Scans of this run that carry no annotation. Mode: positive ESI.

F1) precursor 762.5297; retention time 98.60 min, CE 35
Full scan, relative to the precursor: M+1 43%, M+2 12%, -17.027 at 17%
520.6755, 85.2
631.9938, 75.4
641.5436, 65.8
663.6822, 54.1
673.7224, 70.3
701.6545, 78.3
702.7073, 96.6
727.0547, 80.9
744.3030, 100.0
745.7407, 60.0

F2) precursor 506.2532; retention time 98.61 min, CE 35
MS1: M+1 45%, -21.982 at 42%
335.6802, 16.5
404.3861, 20.8
444.3152, 19.5
447.5069, 48.8
448.3739, 42.5
449.2636, 17.8
470.1730, 59.1
487.5724, 66.0
488.3609, 100.0
489.1064, 35.2

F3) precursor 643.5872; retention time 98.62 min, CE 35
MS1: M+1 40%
265.2184, 12.2
267.2434, 27.8
392.7709, 16.7
437.1477, 13.7
456.3124, 16.0
587.5139, 19.4
608.9365, 15.1
612.7280, 12.0
626.4822, 63.5
627.4174, 100.0

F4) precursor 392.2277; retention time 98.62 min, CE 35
149.0204, 21.7
217.0746, 24.1
293.0646, 28.1
297.1063, 14.2
332.3412, 19.0
356.9570, 33.2
373.2561, 16.7
374.2698, 100.0
375.1931, 22.0
377.4051, 24.0

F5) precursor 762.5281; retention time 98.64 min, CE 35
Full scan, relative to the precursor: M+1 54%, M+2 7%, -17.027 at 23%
363.2128, 35.6
414.2639, 31.6
532.8574, 65.0
545.2280, 60.4
603.7443, 35.7
661.2127, 38.9
674.2757, 36.7
702.6343, 100.0
744.5956, 96.7
745.4097, 41.7

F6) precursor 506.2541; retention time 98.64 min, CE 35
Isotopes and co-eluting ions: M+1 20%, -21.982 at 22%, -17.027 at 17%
318.2497, 11.6
337.0842, 11.3
417.3112, 15.4
419.3045, 23.5
444.3173, 9.6
446.7392, 44.4
448.8389, 10.6
487.4636, 69.3
488.3902, 100.0
489.2070, 11.6

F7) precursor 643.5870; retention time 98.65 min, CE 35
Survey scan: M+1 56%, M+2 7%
301.0498, 11.6
363.4156, 6.4
459.0699, 7.2
468.3318, 7.0
556.2747, 7.3
591.2255, 10.4
598.2233, 6.6
603.7731, 7.2
609.0213, 9.0
627.2368, 100.0

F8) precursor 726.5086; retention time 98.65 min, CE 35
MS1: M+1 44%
457.4503, 26.4
471.3109, 18.7
541.2479, 18.7
589.5164, 22.0
592.2220, 17.2
597.4804, 100.0
612.2873, 21.6
633.7664, 21.2
707.3587, 23.0
708.3679, 83.2

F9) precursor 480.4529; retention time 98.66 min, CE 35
177.9472, 11.0
309.1320, 14.3
346.1085, 11.7
393.4015, 19.2
420.4341, 47.7
422.3164, 13.8
434.4747, 24.6
437.2122, 16.5
462.4137, 100.0
463.3046, 33.7

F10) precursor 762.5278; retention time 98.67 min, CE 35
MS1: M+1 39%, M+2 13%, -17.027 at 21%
232.2613, 48.8
326.2178, 58.0
377.2339, 52.4
409.0871, 66.2
435.4855, 52.9
508.6569, 59.3
700.6024, 65.4
701.8167, 76.4
726.7065, 60.5
744.4391, 100.0

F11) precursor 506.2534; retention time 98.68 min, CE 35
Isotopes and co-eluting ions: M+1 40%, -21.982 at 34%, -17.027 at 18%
328.1101, 12.2
406.4156, 9.4
443.8341, 11.2
445.0836, 15.5
447.7289, 32.6
448.7153, 12.6
460.2776, 12.4
462.3257, 12.3
488.1353, 100.0
489.1870, 11.3

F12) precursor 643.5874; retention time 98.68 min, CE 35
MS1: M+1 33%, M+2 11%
339.2634, 8.9
457.3780, 7.0
459.3130, 14.5
514.8141, 7.1
580.7820, 7.8
608.3177, 10.5
609.2758, 15.6
611.9984, 7.7
626.3372, 29.7
627.2979, 100.0

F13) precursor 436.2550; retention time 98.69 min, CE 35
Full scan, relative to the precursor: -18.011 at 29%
219.0892, 17.9
335.1541, 17.2
336.9098, 18.3
348.3132, 19.4
363.2156, 22.6
376.4546, 28.8
377.1747, 30.6
393.2955, 12.7
418.4271, 100.0
419.3108, 29.1

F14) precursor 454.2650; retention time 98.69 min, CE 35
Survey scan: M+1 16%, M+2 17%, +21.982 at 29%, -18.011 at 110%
281.3005, 24.4
295.3583, 24.9
307.3658, 27.2
366.2667, 23.3
381.1795, 22.9
394.3277, 46.6
395.3924, 67.1
408.0699, 28.9
436.0216, 100.0
436.9667, 33.6

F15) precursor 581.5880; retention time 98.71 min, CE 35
296.2802, 27.2
349.3138, 19.6
423.0448, 18.0
461.4102, 19.0
507.0519, 26.9
521.3697, 40.9
545.2260, 20.8
562.8951, 20.0
563.5564, 100.0
564.5532, 22.2

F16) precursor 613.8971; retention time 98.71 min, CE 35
307.3475, 24.5
441.2377, 29.5
483.1786, 33.0
553.3942, 38.2
572.7266, 28.5
577.3359, 38.6
578.2889, 28.4
594.9164, 38.8
595.5671, 100.0
596.5524, 33.0

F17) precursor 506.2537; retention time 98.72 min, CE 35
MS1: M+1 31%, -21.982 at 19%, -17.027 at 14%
251.3093, 19.2
321.2643, 29.4
391.4793, 12.8
401.0932, 19.6
419.3372, 16.0
421.4821, 11.3
433.2428, 11.2
447.3957, 42.4
461.6617, 21.4
489.3058, 100.0

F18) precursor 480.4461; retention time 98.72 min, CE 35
207.1912, 20.1
265.2812, 15.0
294.9979, 27.9
393.0597, 38.3
420.2777, 35.5
422.4237, 66.7
451.4597, 13.5
461.8592, 45.2
462.5658, 100.0
463.3268, 16.3

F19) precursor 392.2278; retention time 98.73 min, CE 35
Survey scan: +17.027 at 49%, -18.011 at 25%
122.9747, 26.9
192.0208, 13.8
206.1280, 20.0
267.8951, 13.7
333.3399, 30.2
334.4066, 18.8
355.8384, 14.2
357.3521, 37.3
374.4155, 100.0
375.2894, 57.5

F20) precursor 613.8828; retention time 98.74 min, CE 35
253.1437, 22.6
297.0864, 16.2
307.3253, 21.1
368.2544, 22.0
481.2079, 18.7
483.1201, 15.7
539.4551, 14.1
553.3781, 19.5
595.3602, 100.0
596.5202, 50.8

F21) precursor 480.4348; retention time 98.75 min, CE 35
292.0900, 26.4
334.2654, 33.2
349.2359, 28.9
376.3443, 25.2
392.8003, 29.1
422.3260, 62.5
423.2099, 53.0
424.3473, 23.7
462.3217, 100.0
463.4083, 34.7

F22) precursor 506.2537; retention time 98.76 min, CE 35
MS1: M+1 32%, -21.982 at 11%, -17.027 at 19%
309.2517, 17.9
335.2346, 18.8
389.4154, 13.1
405.3945, 13.0
433.4387, 17.6
447.3898, 68.8
449.3646, 45.4
460.9626, 18.3
489.3190, 100.0
489.9374, 15.4

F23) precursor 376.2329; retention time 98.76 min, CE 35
169.0614, 31.5
177.1556, 27.7
198.8564, 27.7
288.2790, 44.4
340.7631, 100.0
345.1842, 31.5
348.3622, 26.6
357.7587, 79.2
358.4438, 96.0
359.1744, 64.5

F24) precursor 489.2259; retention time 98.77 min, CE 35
207.2153, 26.0
228.9561, 26.2
247.0382, 34.8
293.0783, 67.5
357.0334, 26.2
369.2484, 68.4
383.1853, 28.9
431.5155, 26.2
443.2968, 39.9
471.4240, 100.0

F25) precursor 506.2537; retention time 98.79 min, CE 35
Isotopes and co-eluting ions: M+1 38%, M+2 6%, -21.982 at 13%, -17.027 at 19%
375.3304, 14.0
377.1438, 17.2
393.3698, 18.7
419.2910, 28.9
445.3152, 29.4
447.3574, 26.1
449.2852, 21.7
463.3289, 13.7
471.4569, 19.8
489.3606, 100.0

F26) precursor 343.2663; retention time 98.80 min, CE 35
118.9932, 2.4
137.1138, 2.4
255.2130, 5.0
273.2039, 2.7
283.1010, 3.0
307.2656, 3.3
325.2545, 100.0

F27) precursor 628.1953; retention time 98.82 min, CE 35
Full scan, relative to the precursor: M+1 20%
332.2197, 43.8
363.2592, 29.5
375.2610, 47.1
438.1766, 28.3
574.2089, 35.1
579.4370, 29.7
592.5207, 54.0
593.3798, 28.6
609.7029, 94.7
610.7369, 100.0

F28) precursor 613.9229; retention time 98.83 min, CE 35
307.2691, 35.6
423.3336, 45.7
425.4858, 30.4
465.5500, 34.4
525.9328, 35.3
554.1819, 59.2
559.4302, 36.6
577.5098, 77.5
595.4896, 76.4
596.2844, 100.0

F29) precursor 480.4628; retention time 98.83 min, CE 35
209.1651, 23.9
247.9212, 24.8
259.1537, 25.1
389.3941, 50.1
392.2678, 38.0
393.0368, 26.4
420.3537, 32.6
422.3817, 56.6
462.3606, 100.0
463.2483, 65.9

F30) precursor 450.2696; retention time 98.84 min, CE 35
273.9873, 13.4
292.2269, 9.5
337.2462, 12.4
339.2850, 18.4
350.2834, 11.7
367.0452, 11.0
376.3351, 14.5
391.7518, 14.1
432.3050, 100.0
432.9804, 22.3

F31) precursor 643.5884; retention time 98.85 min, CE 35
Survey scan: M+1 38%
399.1829, 19.1
437.2567, 27.8
479.3516, 17.6
483.4632, 31.4
485.2737, 20.8
495.4881, 15.5
513.1475, 18.1
583.6931, 27.3
625.3489, 100.0
626.4017, 16.1

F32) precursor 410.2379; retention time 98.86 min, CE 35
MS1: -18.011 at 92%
225.2401, 38.1
297.9338, 22.1
341.0843, 21.2
352.1760, 96.6
368.3239, 23.0
373.2812, 32.3
374.8858, 30.6
391.1700, 55.5
392.2194, 100.0
393.2161, 37.2

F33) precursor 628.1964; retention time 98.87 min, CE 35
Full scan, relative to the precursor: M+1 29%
223.0082, 37.2
227.2185, 26.4
319.6780, 24.4
355.0567, 49.2
375.2890, 41.1
446.4655, 28.9
498.0086, 34.7
569.2698, 30.8
609.3823, 56.9
610.4009, 100.0

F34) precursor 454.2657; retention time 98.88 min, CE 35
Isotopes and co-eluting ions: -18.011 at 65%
282.0378, 15.6
363.8336, 19.2
377.1673, 18.8
395.4654, 25.9
396.1187, 28.1
400.2733, 20.3
413.3613, 24.1
418.7168, 23.0
436.3438, 100.0
437.4205, 15.5

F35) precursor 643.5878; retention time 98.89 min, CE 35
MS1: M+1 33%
401.8452, 32.5
409.4231, 34.0
455.3954, 38.5
511.2436, 33.6
530.9832, 31.2
555.4811, 29.3
583.2902, 29.1
612.4706, 27.6
625.2368, 100.0
625.9852, 31.5

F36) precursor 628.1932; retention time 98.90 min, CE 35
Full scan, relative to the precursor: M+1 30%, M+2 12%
371.1151, 38.2
376.8322, 29.9
392.9255, 36.3
439.0751, 22.5
525.9101, 27.5
567.6960, 24.5
592.3901, 44.7
609.2239, 27.3
610.3727, 100.0
611.2991, 23.8

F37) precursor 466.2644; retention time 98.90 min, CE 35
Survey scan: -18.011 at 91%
242.2681, 10.0
310.1409, 10.9
338.2769, 11.9
412.4601, 13.2
420.1883, 11.8
430.3416, 45.6
431.5220, 41.5
447.4630, 100.0
448.4570, 86.3
449.1815, 17.0

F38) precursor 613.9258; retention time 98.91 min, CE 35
307.3534, 75.2
409.3999, 36.5
424.1901, 63.7
455.3176, 54.4
525.4199, 36.2
539.4288, 36.6
553.6249, 34.2
594.7762, 41.2
595.5324, 100.0
596.4995, 46.2

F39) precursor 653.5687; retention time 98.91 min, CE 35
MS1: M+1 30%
209.1886, 16.3
389.2260, 22.4
409.0753, 16.8
535.3464, 23.1
593.2386, 16.8
595.3325, 19.7
617.4028, 18.0
618.4311, 16.2
635.2955, 100.0
636.1385, 27.6

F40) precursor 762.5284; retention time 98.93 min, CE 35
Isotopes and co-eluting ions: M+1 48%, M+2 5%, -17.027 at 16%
267.1193, 39.6
297.1583, 39.6
519.5428, 36.9
575.5352, 33.6
633.5353, 65.8
664.4957, 34.6
703.4740, 76.0
719.4249, 36.2
744.9283, 59.4
745.5584, 100.0

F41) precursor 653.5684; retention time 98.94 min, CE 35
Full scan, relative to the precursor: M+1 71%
242.9479, 17.1
351.2688, 19.2
383.3536, 37.5
401.2654, 23.9
439.1765, 11.3
447.1069, 12.8
549.5945, 11.0
607.4223, 12.9
617.9127, 13.4
635.4550, 100.0

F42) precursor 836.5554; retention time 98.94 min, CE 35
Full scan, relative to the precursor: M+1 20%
313.2896, 94.8
337.3485, 33.7
475.9487, 14.9
539.5077, 81.0
563.2372, 36.2
575.4738, 100.0
776.5848, 19.5
801.2531, 17.7
818.7414, 40.4
819.5670, 20.0

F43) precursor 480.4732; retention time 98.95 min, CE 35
348.3048, 33.5
350.1974, 54.0
379.2655, 51.4
393.2987, 53.8
420.3250, 57.7
421.4177, 48.0
423.3472, 35.0
439.1021, 37.9
462.3950, 100.0
463.3050, 90.5

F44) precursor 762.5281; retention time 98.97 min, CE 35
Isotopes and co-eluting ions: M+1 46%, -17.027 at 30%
429.1660, 52.9
447.2526, 25.8
509.3684, 26.7
545.7434, 25.2
645.5045, 27.3
675.8054, 26.9
689.3041, 27.0
703.6219, 43.8
744.7475, 25.4
745.5377, 100.0

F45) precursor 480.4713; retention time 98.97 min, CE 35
308.2567, 44.6
350.2425, 24.6
367.2155, 27.6
383.2939, 27.5
418.4928, 25.6
421.2149, 58.2
422.4092, 60.0
431.2350, 27.2
437.4057, 40.1
462.4553, 100.0

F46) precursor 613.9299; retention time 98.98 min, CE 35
307.3400, 32.1
369.3002, 30.4
439.0652, 18.5
523.7448, 18.8
525.4308, 16.5
539.1590, 53.5
553.2173, 27.1
595.2990, 100.0
596.2747, 53.8
597.3288, 23.0

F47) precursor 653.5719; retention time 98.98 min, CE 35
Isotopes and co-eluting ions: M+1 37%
319.0148, 14.5
383.2510, 38.1
403.3801, 18.4
405.3977, 14.9
406.9344, 21.0
439.1315, 26.1
463.2658, 18.6
593.3890, 22.2
635.3015, 100.0
636.4534, 25.0

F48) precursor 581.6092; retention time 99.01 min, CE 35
282.3259, 16.7
337.1589, 17.6
349.2901, 16.6
409.1700, 18.9
463.4481, 20.7
465.3907, 16.3
507.2729, 16.8
521.3922, 67.0
563.2808, 100.0
564.3400, 21.2

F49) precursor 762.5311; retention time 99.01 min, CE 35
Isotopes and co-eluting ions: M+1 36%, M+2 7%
311.2663, 28.7
321.2585, 25.6
333.3608, 31.1
401.2440, 32.0
633.3371, 22.6
659.4653, 24.5
665.3504, 53.7
689.2498, 55.0
745.3717, 100.0
745.9772, 34.6

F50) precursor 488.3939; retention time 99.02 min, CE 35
215.2464, 16.9
334.0038, 17.8
342.3133, 28.9
409.3580, 18.2
418.1988, 21.7
426.4276, 30.4
435.5137, 30.1
442.2517, 17.6
470.4692, 100.0
471.2864, 57.0

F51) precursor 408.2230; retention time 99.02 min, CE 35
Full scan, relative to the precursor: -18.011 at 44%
300.8818, 6.8
348.3654, 13.0
349.3453, 9.5
350.2261, 12.0
352.4034, 13.7
361.3219, 13.9
366.9780, 7.7
377.1714, 7.0
390.3556, 100.0
391.3338, 10.5

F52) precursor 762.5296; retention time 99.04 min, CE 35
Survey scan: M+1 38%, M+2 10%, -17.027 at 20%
457.2134, 61.1
485.1490, 31.1
492.5244, 36.9
632.1004, 70.4
677.0104, 33.2
702.0707, 34.6
718.5966, 54.2
726.3101, 38.8
744.3265, 100.0
744.9752, 53.7

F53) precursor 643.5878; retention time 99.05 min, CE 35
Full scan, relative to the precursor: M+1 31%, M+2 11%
351.3244, 4.2
377.2783, 5.5
459.1854, 7.7
557.3766, 4.7
582.9887, 4.7
591.2809, 4.5
595.1757, 5.6
601.1491, 4.7
609.1465, 9.6
627.1544, 100.0

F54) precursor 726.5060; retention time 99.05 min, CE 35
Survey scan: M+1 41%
479.9227, 16.5
597.5593, 100.0
652.4373, 22.2
666.4406, 19.5
672.7496, 18.3
690.8928, 28.2
691.5373, 21.2
695.2330, 19.8
708.4376, 47.7
709.1918, 74.8

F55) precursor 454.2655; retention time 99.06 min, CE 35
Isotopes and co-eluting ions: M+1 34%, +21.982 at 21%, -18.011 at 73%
296.0239, 20.3
323.0805, 20.6
351.9745, 15.2
380.2307, 15.2
383.1107, 16.6
394.3434, 26.6
410.0883, 19.0
413.9217, 22.8
418.1151, 33.5
436.2843, 100.0

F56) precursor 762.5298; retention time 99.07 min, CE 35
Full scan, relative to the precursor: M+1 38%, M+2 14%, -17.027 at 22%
397.2993, 30.9
562.4999, 32.2
576.6464, 26.7
577.6121, 27.1
672.9709, 25.3
675.7143, 44.5
702.5618, 96.3
704.4800, 30.2
744.4050, 100.0
745.3498, 27.9

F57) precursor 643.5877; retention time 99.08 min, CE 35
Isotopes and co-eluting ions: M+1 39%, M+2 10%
301.2134, 4.7
370.9364, 12.6
467.0743, 6.2
523.2238, 8.9
535.0082, 4.8
570.2692, 7.5
586.4081, 5.1
609.2166, 8.9
626.3453, 13.8
627.1005, 100.0

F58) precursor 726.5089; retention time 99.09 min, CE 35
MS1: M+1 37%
373.0617, 12.5
417.2216, 17.0
421.1415, 17.3
541.4229, 12.9
597.4169, 89.8
647.4431, 21.3
681.7214, 12.6
690.3731, 17.7
695.2387, 41.4
708.8187, 100.0

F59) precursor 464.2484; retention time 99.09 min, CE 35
363.2360, 5.0
380.3351, 6.2
406.3755, 7.0
413.4189, 5.0
415.0745, 5.9
430.3617, 41.3
431.5234, 17.1
447.3492, 71.3
448.4294, 100.0
449.3450, 9.1

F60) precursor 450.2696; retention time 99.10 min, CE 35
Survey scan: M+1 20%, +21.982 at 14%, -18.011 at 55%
234.9657, 25.1
336.1305, 28.1
354.8960, 24.7
362.4127, 27.5
390.4129, 27.4
391.3988, 62.5
406.1896, 24.0
407.0634, 30.2
432.3581, 100.0
433.5052, 44.8

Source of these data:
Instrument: LTQ-FT (Thermo Fisher Scientific)
This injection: blank or medium control
Project: LC-MS analysis of parsley
